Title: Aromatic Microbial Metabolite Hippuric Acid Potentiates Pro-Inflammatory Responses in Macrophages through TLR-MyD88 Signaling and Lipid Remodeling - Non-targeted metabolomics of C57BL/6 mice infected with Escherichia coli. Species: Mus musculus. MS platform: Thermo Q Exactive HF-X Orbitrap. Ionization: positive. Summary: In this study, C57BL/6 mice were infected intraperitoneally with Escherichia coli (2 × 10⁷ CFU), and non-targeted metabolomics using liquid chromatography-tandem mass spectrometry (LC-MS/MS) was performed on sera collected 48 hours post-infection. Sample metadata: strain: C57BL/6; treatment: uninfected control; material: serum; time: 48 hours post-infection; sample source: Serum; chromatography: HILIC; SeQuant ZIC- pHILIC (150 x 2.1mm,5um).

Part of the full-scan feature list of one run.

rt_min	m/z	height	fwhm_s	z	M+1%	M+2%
0.19	135.1019	1.1e7	13	-	-	-
0.25	114.0917	8.0e6	9	-	-	-
0.29	151.0969	7.8e6	11	-	-	-
0.31	212.0956	3.6e7	11	-	-	-
0.38	104.0709	1.6e7	6	-	-	-
0.42	239.1395	7.6e6	83	-	-	-
0.46	104.0709	1.7e7	15	-	-	-
0.48	135.1019	1.2e7	10	-	-	-
0.61	104.0709	1.7e7	6	-	-	-
0.65	104.0709	1.7e7	9	-	-	-
0.65	151.0969	8.0e6	22	-	-	-
0.67	135.1019	1.1e7	9	-	-	-
0.67	149.0237	8.8e6	30	-	-	-
0.73	149.0237	8.9e6	10	-	-	-
0.76	114.0916	8.7e6	10	-	-	-
0.76	171.1132	7.9e6	22	-	-	-
0.84	151.0969	7.8e6	10	-	-	-
0.86	135.1019	1.2e7	15	-	-	-
0.86	114.0917	8.9e6	6	-	-	-
0.90	114.0917	8.2e6	6	-	-	-
0.90	171.1132	7.8e6	10	-	-	-
0.99	135.1018	1.1e7	3	-	-	-
0.99	114.0916	8.8e6	13	-	-	-
1.01	104.0708	1.8e7	19	-	-	-
1.05	149.0238	8.4e6	9	-	-	-
1.07	104.0709	1.7e7	8	-	-	-
1.11	135.1019	1.2e7	44	-	-	-
1.17	212.0955	4.0e7	52	-	-	-
1.17	114.0917	8.0e6	44	-	-	-
1.28	299.1396	7.9e6	9	1	18	-
1.30	327.2324	4.5e7	7	1	23	2
1.30	585.2718	1.0e7	8	1	35	8
1.30	329.2479	7.7e6	7	1	25	-
1.31	303.2323	1.5e8	7	1	22	2
1.31	301.2168	2.7e7	7	1	20	4
1.31	285.2218	8.3e6	7	1	20	-
1.33	279.2324	9.8e6	12	1	17	-
1.37	473.1927	1.9e7	7	1	26	4
1.39	714.4699	1.4e8	8	1	45	11
1.39	307.1293	9.6e6	7	1	14	-
1.39	441.7886	7.6e6	7	2	61	-
1.41	300.1993	2.3e7	10	2	36	-
1.41	237.1490	1.0e7	12	1	15	-
1.43	149.0237	1.7e7	19	1	8	-
1.43	159.0768	1.1e7	16	1	6	-
1.43	255.1596	8.1e6	12	1	15	-
1.45	376.2600	1.9e7	16	1	20	3
1.45	454.2919	1.6e7	17	1	24	4
1.45	393.2866	1.3e7	12	1	20	-
1.45	325.1399	1.2e7	13	1	17	-
1.48	243.1835	1.6e7	6	2	28	-
1.56	212.0956	2.3e7	6	-	-	-
1.59	123.0807	9.3e6	18	-	-	-
1.69	526.2935	1.7e7	17	1	31	6
1.69	502.2935	1.4e7	17	1	30	-
1.71	55.1479	1.2e7	4	-	-	-
1.72	478.2936	7.5e6	19	1	32	-
1.74	58.2624	9.6e6	6	-	-	-
1.76	568.3406	1.5e8	20	1	31	5
1.76	546.3566	5.1e7	20	1	31	4
1.78	524.3717	3.7e8	20	1	27	5
1.78	522.3563	2.7e8	20	1	30	1
1.78	544.3406	2.0e8	19	1	31	4
1.80	542.3250	2.3e7	19	1	27	6
1.80	57.8145	1.5e7	3	-	-	-
1.80	58.2629	9.5e6	16	-	-	-
1.80	58.2626	8.4e6	21	-	-	-
1.82	510.3564	1.7e7	19	1	34	5
1.84	55.1479	2.7e7	11	-	-	-
1.84	57.8146	1.8e7	15	-	-	-
1.84	184.0737	1.4e7	18	1	7	-
1.85	518.3250	9.0e6	17	-	-	-
1.87	520.3408	7.2e8	18	1	28	-
1.87	55.1482	3.0e7	13	-	-	-
1.87	57.8149	1.6e7	17	-	-	-
1.87	124.0848	1.1e7	15	-	-	-
1.87	55.2594	7.9e6	16	-	-	-
1.89	496.3406	1.2e9	15	1	27	4
1.89	494.3253	3.4e7	11	1	26	23
1.89	124.0835	1.1e7	15	-	-	-
1.89	482.3615	8.1e6	11	1	25	-
1.91	55.1484	2.3e7	7	-	-	-
1.91	482.3250	1.1e7	12	1	30	-
1.93	55.1482	2.8e7	8	-	-	-
1.95	192.1599	5.7e7	6	1	9	-
1.95	195.1232	1.5e7	6	1	9	4
1.95	468.3094	9.8e6	8	1	27	-
1.97	194.0817	6.7e7	3	1	11	-
1.97	151.0968	2.2e7	3	-	-	-
1.97	55.1484	1.6e7	7	-	-	-
1.97	57.8150	9.6e6	4	-	-	-
1.97	512.3358	7.8e6	6	1	28	-
1.98	186.0861	2.1e7	3	-	-	-
1.98	111.0539	1.2e7	6	-	-	-
1.98	181.0264	9.2e6	4	-	-	-
2.00	194.0826	1.9e7	6	1	7	5
2.02	104.0708	2.2e7	6	1	4	-
2.02	171.1131	1.8e7	12	1	9	-
2.02	190.1077	1.2e7	10	1	8	-
2.04	212.0955	1.3e8	12	1	7	4
